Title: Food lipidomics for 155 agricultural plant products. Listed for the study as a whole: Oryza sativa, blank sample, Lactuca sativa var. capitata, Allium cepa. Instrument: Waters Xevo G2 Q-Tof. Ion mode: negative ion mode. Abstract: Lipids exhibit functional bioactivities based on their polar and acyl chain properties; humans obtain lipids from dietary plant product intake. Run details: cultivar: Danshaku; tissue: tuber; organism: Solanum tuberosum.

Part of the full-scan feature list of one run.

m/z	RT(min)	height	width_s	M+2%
179.861	10.24	1.8e2	2	-
199.808	10.24	1.8e2	1	-
671.457	10.25	2.6e2	1	-
672.472	10.25	1.9e2	3	-
162.896	10.25	1.0e2	2	-
119.947	10.25	9.8e1	1	-
197.808	10.25	4.5e2	3	-
146.968	10.25	4.5e2	2	-
121.941	10.25	9.7e1	3	-
134.036	10.25	1.4e2	5	-
101.933	10.26	1.2e2	6	-
148.047	10.26	4.3e2	1	-
187.097	10.28	1.3e2	2	-
695.462	10.28	3.0e2	2	-
136.053	10.28	1.4e2	2	-
322.715	10.28	4.7e2	5	-
696.462	10.29	3.0e2	2	-
195.809	10.29	2.9e2	2	-
257.819	10.29	1.3e2	2	-
219.847	10.30	3.5e2	4	-
137.035	10.30	1.4e2	2	-
218.873	10.30	1.2e2	3	-
199.804	10.30	1.2e2	1	-
146.881	10.31	1.1e2	3	-
263.888	10.31	1.0e2	3	-
142.885	10.31	4.2e2	1	-
162.838	10.31	1.1e2	2	-
109.041	10.32	4.8e2	3	-
123.057	10.33	2.2e2	1	-
162.889	10.33	1.4e2	2	-
121.040	10.33	2.0e2	2	-
142.882	10.34	3.8e2	3	-
695.452	10.34	3.1e2	2	-
134.032	10.34	2.3e2	2	-
122.036	10.34	1.1e2	3	-
119.947	10.34	1.8e2	3	-
669.452	10.35	2.1e2	2	-
693.460	10.35	2.1e2	3	-
257.818	10.35	1.9e2	3	-
195.810	10.37	4.5e2	3	-
